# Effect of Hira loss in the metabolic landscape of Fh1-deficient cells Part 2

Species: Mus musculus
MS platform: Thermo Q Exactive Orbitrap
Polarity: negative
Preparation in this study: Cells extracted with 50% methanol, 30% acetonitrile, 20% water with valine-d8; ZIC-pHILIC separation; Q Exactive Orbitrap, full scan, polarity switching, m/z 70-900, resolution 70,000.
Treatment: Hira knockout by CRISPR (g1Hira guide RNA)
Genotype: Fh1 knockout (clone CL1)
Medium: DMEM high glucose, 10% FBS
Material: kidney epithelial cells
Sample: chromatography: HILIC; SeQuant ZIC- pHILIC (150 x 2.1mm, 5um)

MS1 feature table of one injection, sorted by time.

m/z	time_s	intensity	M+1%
381.204	217	2.4e5	-
386.183	217	2.1e5	-
129.019	217	2.0e5	-
129.032	217	1.9e5	-
85.004	217	1.1e5	-
173.093	218	4.1e5	-
230.115	218	2.9e5	-
188.093	218	2.1e5	-
89.040	218	1.7e5	-
307.167	218	1.4e5	-
586.248	218	1.2e5	-
190.051	218	1.2e5	-
404.189	219	1.2e6	26
351.133	219	1.2e6	20
170.997	219	1.1e6	-
221.012	219	1.1e6	-
375.160	219	8.6e5	19
315.097	219	7.0e5	17
329.151	219	4.5e5	10
222.044	219	4.2e5	-
140.072	219	4.0e5	10
201.088	219	2.9e5	-
109.041	219	2.3e5	-
249.049	219	2.1e5	-
207.078	219	2.1e5	-
232.088	219	2.0e5	-
203.067	219	1.8e5	-
263.023	219	1.7e5	-
99.020	219	1.5e5	-
526.185	219	1.3e5	-
260.060	219	1.2e5	-
233.084	220	7.1e5	-
229.083	220	6.3e5	-
165.069	220	4.1e5	-
204.064	220	3.3e5	-
279.039	220	3.2e5	-
562.221	220	2.6e5	-
538.194	220	2.5e5	-
226.109	220	2.3e5	-
239.040	220	2.2e5	-
119.050	220	1.8e5	-
80.917	220	1.8e5	-
139.007	220	1.7e5	-
78.919	220	1.6e5	-
502.158	220	1.6e5	-
310.130	220	1.6e5	-
221.060	220	1.6e5	-
227.093	220	1.3e5	-
244.119	220	1.1e5	-
215.093	220	1.1e5	-
260.129	220	1.1e5	-
219.099	220	1.1e5	-
294.180	220	1.1e5	-
303.145	220	1.1e5	-
164.077	222	7.6e5	-
243.062	222	5.4e5	-
366.167	222	3.2e5	-
128.030	222	3.1e5	-
410.158	222	3.0e5	17
338.037	222	2.3e5	-
184.061	222	2.1e5	-
154.037	222	2.1e5	-
192.067	222	2.0e5	-
115.921	222	1.7e5	-
181.072	222	1.7e5	-
324.987	222	1.6e5	-
265.148	222	1.5e5	-
248.054	222	1.4e5	-
534.235	222	1.4e5	-
293.115	222	1.2e5	-
298.141	222	1.2e5	-
306.058	223	8.9e5	11
85.030	223	6.4e5	-
353.116	223	2.3e5	-
204.088	223	2.0e5	-
189.057	223	1.5e5	-
93.019	223	1.2e5	-
330.131	223	1.2e5	-
100.004	223	1.0e5	-
173.045	223	1.0e5	-
262.145	223	9.9e4	-
177.034	224	1.0e6	7
138.020	224	8.6e5	-
257.078	224	6.5e5	-
96.970	224	5.8e5	-
374.121	224	5.2e5	-
102.056	224	3.6e5	-
322.989	224	1.6e5	-
219.164	224	1.3e5	-
390.116	224	1.2e5	-
137.024	224	1.1e5	-
122.025	224	1.1e5	-
185.118	224	1.1e5	-
113.036	224	1.0e5	-
189.077	224	9.7e4	-
245.078	225	2.3e5	-
116.929	225	2.0e5	-
201.077	225	1.6e5	-
147.049	225	1.6e5	-
342.087	225	1.3e5	-
